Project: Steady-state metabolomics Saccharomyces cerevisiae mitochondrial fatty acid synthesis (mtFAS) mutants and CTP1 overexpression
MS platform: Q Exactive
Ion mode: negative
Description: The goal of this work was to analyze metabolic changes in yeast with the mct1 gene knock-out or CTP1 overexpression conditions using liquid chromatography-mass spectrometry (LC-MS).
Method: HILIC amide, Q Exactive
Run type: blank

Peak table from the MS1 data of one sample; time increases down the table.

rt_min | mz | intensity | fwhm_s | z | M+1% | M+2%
10.02 | 162.068 | 1.2e6 | 1 | 1 | 8 | -
10.02 | 156.057 | 1.2e6 | 1 | - | - | -
10.02 | 189.078 | 1.0e6 | 1 | 1 | 10 | -
10.02 | 187.063 | 1.0e6 | 1 | - | - | -
10.02 | 198.079 | 1.0e6 | 1 | - | - | -
10.02 | 186.079 | 1.0e6 | 1 | - | - | -
10.02 | 173.083 | 9.8e5 | 1 | - | - | -
10.02 | 183.068 | 9.6e5 | 1 | - | - | -
10.02 | 142.041 | 9.1e5 | 1 | - | - | -
10.02 | 115.031 | 9.1e5 | 1 | - | - | -
10.02 | 185.083 | 9.1e5 | 1 | - | - | -
10.02 | 210.079 | 8.4e5 | 1 | - | - | -
10.02 | 149.047 | 8.3e5 | 1 | - | - | -
10.08 | 101.000 | 8.0e5 | 2 | - | - | -
10.16 | 83.025 | 3.0e6 | 1 | - | - | -
10.16 | 98.025 | 2.3e6 | 2 | - | - | -
10.16 | 122.036 | 1.6e6 | 2 | - | - | -
10.16 | 148.052 | 1.6e6 | 2 | 1 | 7 | 3
10.16 | 107.037 | 1.4e6 | 3 | - | - | -
10.16 | 124.052 | 1.4e6 | 2 | 1 | 5 | -
10.16 | 107.025 | 1.3e6 | 1 | - | - | -
10.16 | 92.026 | 1.2e6 | 2 | - | - | -
10.16 | 95.025 | 1.1e6 | 2 | - | - | -
10.16 | 136.052 | 1.1e6 | 2 | - | - | -
10.16 | 121.041 | 1.0e6 | 1 | - | - | -
10.16 | 111.020 | 9.7e5 | 2 | - | - | -
10.16 | 82.030 | 9.2e5 | 1 | - | - | -
10.16 | 125.036 | 8.9e5 | 1 | - | - | -
10.16 | 137.036 | 8.6e5 | 3 | - | - | -
10.16 | 119.025 | 8.5e5 | 2 | 1 | 7 | 26
10.16 | 99.020 | 8.2e5 | 2 | - | - | -
10.16 | 123.020 | 7.9e5 | 2 | - | - | -
10.16 | 91.030 | 3.2e6 | 1 | 1 | 6 | -
10.16 | 132.057 | 2.6e6 | 2 | 1 | 8 | -
10.16 | 130.041 | 2.3e6 | 2 | 1 | 6 | 4
10.16 | 120.057 | 1.7e6 | 2 | 1 | 5 | -
10.16 | 134.036 | 1.7e6 | 3 | - | - | -
10.16 | 145.052 | 1.6e6 | 2 | 1 | 6 | -
10.16 | 105.046 | 1.5e6 | 2 | 1 | 9 | 53
10.16 | 93.010 | 1.5e6 | 13 | - | - | -
10.16 | 118.041 | 1.4e6 | 1 | 1 | 6 | -
10.16 | 171.068 | 1.2e6 | 2 | 1 | 9 | -
10.16 | 157.052 | 1.1e6 | 2 | 1 | 8 | 5
10.16 | 131.037 | 1.1e6 | 3 | 1 | 8 | -
10.16 | 159.068 | 9.6e5 | 2 | - | - | -
10.16 | 123.057 | 9.3e5 | 2 | 1 | 6 | 7
10.16 | 90.010 | 9.3e5 | 4 | - | - | -
10.16 | 144.057 | 8.8e5 | 2 | - | - | -
10.16 | 133.052 | 8.8e5 | 1 | - | - | -
10.16 | 150.068 | 8.4e5 | 2 | - | - | -
10.16 | 116.026 | 8.3e5 | 3 | - | - | -
10.16 | 163.063 | 8.3e5 | 2 | - | - | -
10.20 | 85.004 | 2.2e6 | 3 | 1 | 3 | -
10.24 | 90.010 | 8.7e5 | 1 | - | - | -
10.26 | 101.000 | 8.8e5 | 6 | - | - | -
10.30 | 132.057 | 1.8e6 | 1 | 1 | 8 | -
10.30 | 134.036 | 1.4e6 | 3 | 1 | 7 | -
10.30 | 148.052 | 1.4e6 | 1 | - | - | -
10.30 | 130.041 | 1.2e6 | 2 | 1 | 8 | 4
10.30 | 120.057 | 1.2e6 | 1 | 1 | 7 | -
10.30 | 107.037 | 1.2e6 | 1 | - | - | -
10.30 | 136.052 | 1.0e6 | 1 | - | - | -
10.30 | 145.052 | 1.0e6 | 1 | - | - | -
10.30 | 118.041 | 9.3e5 | 1 | - | - | -
10.30 | 171.068 | 8.9e5 | 1 | 1 | 9 | -
10.30 | 163.063 | 8.4e5 | 1 | - | - | -
10.30 | 157.052 | 8.3e5 | 1 | 1 | 8 | -
10.30 | 121.041 | 8.3e5 | 1 | - | - | -
10.33 | 109.041 | 3.4e6 | 2 | 1 | 6 | -
10.33 | 83.025 | 2.5e6 | 2 | 1 | 4 | -
10.33 | 91.030 | 2.3e6 | 2 | - | - | -
10.33 | 122.036 | 1.3e6 | 3 | 1 | 6 | -
10.33 | 124.052 | 1.2e6 | 2 | - | - | -
10.33 | 105.046 | 1.1e6 | 2 | - | - | -
10.33 | 107.025 | 1.0e6 | 2 | - | - | -
10.33 | 92.026 | 9.7e5 | 3 | - | - | -
10.33 | 95.025 | 9.5e5 | 3 | - | - | -
10.33 | 82.030 | 8.3e5 | 1 | - | - | -
10.33 | 111.020 | 7.9e5 | 3 | - | - | -
10.34 | 83.025 | 9.0e5 | 2 | - | - | -
10.35 | 171.068 | 7.9e5 | 1 | - | - | -
10.36 | 93.010 | 1.0e6 | 5 | - | - | -
10.38 | 83.025 | 8.6e5 | 1 | - | - | -
10.38 | 101.000 | 8.2e5 | 2 | - | - | -
10.42 | 109.041 | 2.6e6 | 2 | 1 | 5 | -
10.42 | 83.025 | 1.9e6 | 2 | 1 | 3 | -
10.42 | 132.057 | 1.6e6 | 1 | 1 | 7 | 2
10.42 | 130.041 | 1.4e6 | 1 | - | - | -
10.42 | 124.052 | 9.5e5 | 2 | - | - | -
10.42 | 105.046 | 9.0e5 | 1 | - | - | -
10.46 | 85.005 | 1.2e6 | 1 | - | - | -
10.47 | 93.010 | 9.7e5 | 8 | - | - | -
10.48 | 83.025 | 1.2e6 | 3 | - | - | -
10.58 | 146.966 | 2.2e6 | 121 | - | - | -
10.59 | 109.041 | 8.1e5 | 2 | - | - | -
10.59 | 83.025 | 7.8e5 | 4 | - | - | -
10.64 | 109.041 | 3.0e6 | 2 | 1 | 5 | -
10.64 | 83.025 | 2.2e6 | 2 | 1 | 3 | -
10.64 | 91.030 | 2.0e6 | 2 | 1 | 5 | -
10.64 | 132.057 | 1.7e6 | 2 | 1 | 7 | 3
10.64 | 134.036 | 1.2e6 | 2 | - | - | -
10.64 | 148.052 | 1.1e6 | 2 | 1 | 9 | -
10.64 | 122.036 | 1.1e6 | 2 | - | - | -
10.64 | 130.041 | 1.1e6 | 2 | 1 | 8 | -
10.64 | 124.052 | 1.0e6 | 2 | - | - | -
10.64 | 107.037 | 9.7e5 | 2 | - | - | -
10.64 | 120.057 | 9.7e5 | 2 | - | - | -
10.64 | 145.052 | 9.1e5 | 2 | - | - | -
10.64 | 105.046 | 8.6e5 | 2 | 1 | 9 | 68
10.64 | 107.025 | 8.5e5 | 2 | - | - | -
10.64 | 118.041 | 8.4e5 | 2 | - | - | -
10.64 | 136.052 | 8.2e5 | 2 | - | - | -
10.64 | 92.026 | 8.1e5 | 2 | - | - | -
10.68 | 109.041 | 2.7e6 | 1 | 1 | 5 | -
10.68 | 83.025 | 2.0e6 | 1 | - | - | -
10.68 | 91.030 | 1.9e6 | 1 | 1 | 5 | -
10.68 | 132.057 | 1.5e6 | 1 | 1 | 7 | -
10.68 | 130.041 | 1.3e6 | 1 | - | - | -
10.68 | 134.036 | 1.2e6 | 1 | 1 | 8 | -
10.68 | 122.036 | 1.1e6 | 1 | - | - | -
10.68 | 148.052 | 1.0e6 | 1 | - | - | -
10.68 | 107.037 | 1.0e6 | 1 | - | - | -
10.68 | 145.052 | 9.7e5 | 1 | - | - | -
10.68 | 120.057 | 9.7e5 | 1 | - | - | -
10.68 | 107.025 | 8.7e5 | 1 | - | - | -
10.68 | 124.052 | 8.7e5 | 1 | - | - | -
10.68 | 92.026 | 8.6e5 | 1 | - | - | -
10.68 | 105.046 | 8.6e5 | 1 | - | - | -
10.68 | 136.052 | 8.4e5 | 1 | - | - | -
10.68 | 118.041 | 8.4e5 | 1 | - | - | -
10.68 | 131.037 | 7.8e5 | 1 | - | - | -
10.68 | 157.052 | 7.8e5 | 1 | - | - | -
10.74 | 109.041 | 2.4e6 | 1 | 1 | 6 | -
10.74 | 83.025 | 2.0e6 | 2 | 1 | 4 | -
10.74 | 98.025 | 1.6e6 | 2 | - | - | -
10.74 | 122.036 | 9.9e5 | 2 | - | - | -
10.74 | 107.037 | 8.0e5 | 2 | - | - | -
10.74 | 95.025 | 7.8e5 | 2 | - | - | -
10.74 | 124.052 | 7.8e5 | 2 | - | - | -
10.74 | 107.025 | 7.8e5 | 2 | - | - | -
10.75 | 85.004 | 1.3e6 | 11 | - | - | -
10.75 | 109.041 | 1.8e6 | 1 | - | - | -
10.75 | 85.005 | 1.2e6 | 1 | - | - | -
10.80 | 83.025 | 8.1e5 | 1 | - | - | -
10.84 | 109.041 | 2.6e6 | 2 | 1 | 5 | -
10.84 | 83.025 | 2.0e6 | 2 | 1 | 4 | -
10.84 | 91.030 | 1.7e6 | 2 | - | - | -
10.84 | 98.025 | 1.5e6 | 2 | 1 | 5 | -
10.84 | 132.057 | 1.3e6 | 2 | 1 | 7 | -
10.84 | 130.041 | 9.9e5 | 2 | - | - | -
10.84 | 134.036 | 9.7e5 | 2 | 1 | 6 | -
10.84 | 148.052 | 9.6e5 | 2 | - | - | -
10.84 | 122.036 | 9.6e5 | 2 | - | - | -
10.84 | 124.052 | 8.6e5 | 2 | - | - | -
10.84 | 107.037 | 8.3e5 | 2 | - | - | -
10.84 | 105.046 | 8.3e5 | 2 | - | - | -
10.84 | 145.052 | 8.2e5 | 2 | - | - | -
10.84 | 120.057 | 8.2e5 | 2 | - | - | -
10.90 | 85.004 | 1.0e6 | 3 | - | - | -
10.91 | 109.041 | 1.0e6 | 2 | - | - | -
11.00 | 83.025 | 8.9e5 | 1 | - | - | -
11.00 | 109.041 | 8.8e5 | 4 | - | - | -
11.30 | 85.004 | 9.1e5 | 2 | - | - | -
11.41 | 83.025 | 8.6e5 | 1 | - | - | -
11.45 | 96.960 | 1.3e6 | 4 | - | - | -
11.45 | 85.004 | 1.1e6 | 4 | 1 | 3 | -
11.45 | 106.041 | 2.7e6 | 2 | 1 | 5 | -
11.45 | 109.041 | 1.0e6 | 2 | - | - | -
11.47 | 96.960 | 1.5e6 | 9 | - | - | -
11.59 | 85.005 | 8.5e5 | 1 | - | - | -
11.60 | 85.004 | 9.0e5 | 3 | - | - | -
11.72 | 85.004 | 8.1e5 | 7 | - | - | -
11.85 | 109.041 | 1.0e6 | 2 | - | - | -
11.93 | 85.004 | 9.3e5 | 12 | - | - | -
12.05 | 96.960 | 2.1e6 | 5 | - | - | -
12.63 | 141.017 | 1.8e6 | 47 | 1 | 5 | -
12.70 | 201.026 | 2.7e6 | 60 | - | - | -
12.72 | 217.003 | 2.6e6 | 58 | 1 | 7 | 2
12.85 | 503.162 | 2.8e6 | 8 | 1 | 21 | 5
13.17 | 117.929 | 8.2e5 | 232 | - | - | -
14.35 | 106.041 | 1.4e6 | 49 | 1 | 6 | -
15.56 | 78.959 | 8.2e5 | 21 | - | - | -
15.64 | 96.970 | 1.0e6 | 37 | - | - | -
15.64 | 78.959 | 8.5e5 | 5 | - | - | -
15.69 | 75.009 | 1.5e6 | 1 | - | - | -
15.74 | 78.959 | 8.2e5 | 5 | - | - | -
15.75 | 75.009 | 2.0e6 | 2 | - | - | -
15.82 | 75.009 | 2.1e6 | 1 | - | - | -
15.84 | 96.970 | 9.4e5 | 2 | - | - | -
15.85 | 75.009 | 2.8e6 | 1 | - | - | -
15.86 | 236.953 | 1.0e6 | 3 | - | - | -
15.86 | 96.970 | 9.6e5 | 3 | - | - | -
15.86 | 78.959 | 8.0e5 | 2 | - | - | -
15.90 | 98.025 | 1.5e6 | 2 | 1 | 6 | -
15.90 | 75.009 | 2.5e6 | 1 | - | - | -
15.97 | 75.009 | 2.5e6 | 1 | - | - | -
16.02 | 75.009 | 2.6e6 | 1 | - | - | -
16.06 | 75.009 | 2.0e6 | 2 | - | - | -
16.08 | 98.025 | 1.5e6 | 1 | - | - | -
16.08 | 75.009 | 2.7e6 | 1 | - | - | -
16.08 | 117.020 | 7.8e5 | 1 | - | - | -
16.11 | 75.009 | 2.5e6 | 1 | - | - | -
16.11 | 272.883 | 1.1e6 | 7 | - | - | -
16.11 | 195.906 | 1.0e6 | 12 | 1 | 10 | -
16.13 | 75.009 | 2.8e6 | 1 | - | - | -
16.15 | 75.009 | 2.1e6 | 1 | - | - | -
16.18 | 75.009 | 2.3e6 | 1 | - | - | -
16.24 | 75.009 | 2.1e6 | 1 | - | - | -
16.27 | 75.009 | 2.8e6 | 1 | - | - | -
16.27 | 85.004 | 9.0e5 | 5 | - | - | -
16.32 | 75.009 | 2.6e6 | 1 | - | - | -
16.33 | 96.970 | 7.8e5 | 13 | - | - | -
16.36 | 75.009 | 2.1e6 | 1 | 1 | 3 | -
16.40 | 75.009 | 2.4e6 | 1 | - | - | -
16.41 | 134.895 | 2.2e6 | 5 | - | - | -
16.44 | 75.009 | 2.6e6 | 1 | 1 | 3 | -
16.47 | 98.025 | 1.4e6 | 1 | - | - | -
16.47 | 75.009 | 2.7e6 | 1 | - | - | -
16.48 | 106.041 | 7.7e5 | 5 | - | - | -
16.50 | 75.009 | 2.9e6 | 1 | - | - | -
16.50 | 85.004 | 1.1e6 | 10 | - | - | -
16.54 | 75.009 | 2.5e6 | 1 | - | - | -
16.58 | 75.009 | 2.2e6 | 1 | - | - | -
16.60 | 75.009 | 2.1e6 | 1 | - | - | -
16.63 | 75.009 | 1.7e6 | 1 | - | - | -
16.63 | 98.025 | 1.2e6 | 4 | - | - | -
16.68 | 75.009 | 2.0e6 | 1 | - | - | -
16.71 | 75.009 | 2.6e6 | 1 | - | - | -
16.75 | 75.009 | 2.5e6 | 2 | - | - | -
16.79 | 75.009 | 2.4e6 | 1 | 1 | 2 | -
16.80 | 236.953 | 1.1e6 | 9 | - | - | -
16.82 | 98.025 | 1.8e6 | 1 | 1 | 4 | -
16.82 | 85.005 | 1.0e6 | 1 | - | - | -
16.84 | 75.009 | 2.8e6 | 1 | 1 | 2 | 1
16.84 | 98.025 | 1.6e6 | 2 | - | - | -
16.85 | 85.004 | 9.9e5 | 6 | - | - | -
16.88 | 75.009 | 1.9e6 | 1 | - | - | -
16.91 | 96.009 | 8.1e5 | 2 | 1 | 4 | -
16.91 | 75.009 | 3.1e6 | 1 | - | - | -
16.91 | 117.020 | 7.7e5 | 1 | - | - | -
16.97 | 75.009 | 2.5e6 | 1 | - | - | -
16.98 | 272.883 | 1.1e6 | 6 | - | - | -
16.99 | 75.009 | 2.6e6 | 1 | - | - | -
17.06 | 98.025 | 1.3e6 | 3 | - | - | -
17.06 | 75.009 | 2.9e6 | 3 | 1 | 2 | -
17.09 | 98.025 | 1.4e6 | 2 | - | - | -
17.09 | 85.004 | 8.9e5 | 13 | - | - | -
17.14 | 98.025 | 1.5e6 | 3 | - | - | -
17.19 | 75.009 | 3.0e6 | 6 | 1 | 2 | -
17.21 | 85.004 | 9.2e5 | 4 | - | - | -
17.32 | 75.009 | 1.6e6 | 2 | - | - | -
17.34 | 134.895 | 2.1e6 | 7 | - | - | -
17.34 | 272.883 | 1.1e6 | 7 | - | - | -
17.34 | 195.906 | 9.5e5 | 7 | 1 | 10 | -
17.34 | 236.953 | 8.6e5 | 7 | - | - | -
17.36 | 75.009 | 2.5e6 | 1 | - | - | -
17.37 | 75.009 | 3.1e6 | 1 | - | - | -
17.37 | 85.004 | 9.7e5 | 11 | - | - | -
17.37 | 117.020 | 8.1e5 | 1 | - | - | -
17.44 | 98.025 | 1.5e6 | 4 | 1 | 5 | -
17.45 | 75.009 | 2.5e6 | 2 | 1 | 3 | -
17.50 | 98.025 | 1.5e6 | 2 | - | - | -
17.51 | 75.009 | 2.6e6 | 1 | - | - | -
17.53 | 75.009 | 2.8e6 | 2 | - | - | -
17.58 | 75.009 | 2.1e6 | 1 | - | - | -
17.59 | 134.895 | 2.1e6 | 8 | 1 | 1 | -
17.59 | 272.883 | 1.0e6 | 8 | - | - | -
17.67 | 98.025 | 1.4e6 | 17 | 1 | 6 | -
17.68 | 75.009 | 3.0e6 | 2 | 1 | 2 | -
17.71 | 134.895 | 1.9e6 | 5 | 1 | 1 | 31
17.71 | 195.906 | 1.1e6 | 6 | 1 | 9 | -
17.71 | 236.953 | 8.5e5 | 11 | - | - | -
17.71 | 272.883 | 1.1e6 | 6 | - | - | -
17.80 | 75.009 | 3.1e6 | 3 | - | - | -
17.80 | 117.020 | 9.3e5 | 5 | 1 | 5 | -
17.80 | 133.015 | 7.7e5 | 4 | - | - | -
17.82 | 85.004 | 8.6e5 | 4 | - | - | -
17.85 | 85.004 | 9.3e5 | 3 | - | - | -
17.90 | 272.883 | 1.2e6 | 5 | - | - | -
17.90 | 195.906 | 1.0e6 | 5 | - | - | -
17.90 | 236.953 | 8.4e5 | 5 | - | - | -
17.91 | 75.009 | 2.4e6 | 1 | - | - | -
17.93 | 75.009 | 1.9e6 | 1 | - | - | -
17.95 | 98.025 | 1.4e6 | 11 | - | - | -
17.98 | 75.009 | 2.5e6 | 2 | - | - | -
18.02 | 75.009 | 2.7e6 | 2 | 1 | 3 | -
18.02 | 117.020 | 7.8e5 | 2 | - | - | -
18.04 | 134.895 | 2.1e6 | 5 | 1 | 1 | 32
18.04 | 272.883 | 1.4e6 | 5 | - | - | -
18.04 | 195.906 | 1.1e6 | 5 | - | - | -
18.04 | 236.953 | 8.7e5 | 5 | - | - | -
18.06 | 75.009 | 2.6e6 | 1 | - | - | -
18.06 | 75.009 | 1.8e6 | 1 | - | - | -
18.07 | 75.009 | 2.5e6 | 2 | - | - | -
18.10 | 122.025 | 8.2e5 | 54 | - | - | -
18.13 | 75.009 | 2.8e6 | 3 | 1 | 2 | -
18.14 | 98.025 | 9.5e5 | 1 | - | - | -
18.26 | 98.025 | 1.2e6 | 7 | - | - | -
18.26 | 75.009 | 2.5e6 | 1 | - | - | -
18.33 | 75.009 | 3.0e6 | 3 | 1 | 2 | -
18.35 | 98.025 | 1.1e6 | 28 | - | - | -
18.42 | 75.009 | 2.6e6 | 3 | - | - | -
18.48 | 75.009 | 2.1e6 | 5 | - | - | -
18.56 | 75.009 | 2.1e6 | 1 | - | - | -
18.60 | 75.009 | 1.9e6 | 1 | - | - | -
18.73 | 75.009 | 1.4e6 | 5 | - | - | -
19.10 | 75.009 | 1.6e6 | 4 | - | - | -
19.18 | 75.009 | 1.4e6 | 2 | - | - | -
19.26 | 75.009 | 1.4e6 | 1 | - | - | -
19.30 | 75.009 | 1.5e6 | 3 | - | - | -
19.32 | 75.009 | 1.3e6 | 3 | - | - | -
19.45 | 75.009 | 1.3e6 | 2 | - | - | -
19.53 | 75.009 | 1.2e6 | 1 | - | - | -
19.62 | 75.009 | 1.3e6 | 3 | - | - | -
19.68 | 75.009 | 1.2e6 | 3 | - | - | -
19.75 | 75.009 | 1.3e6 | 5 | - | - | -
19.76 | 75.009 | 1.1e6 | 1 | - | - | -
19.86 | 75.009 | 1.2e6 | 3 | - | - | -
19.92 | 75.009 | 1.3e6 | 1 | - | - | -
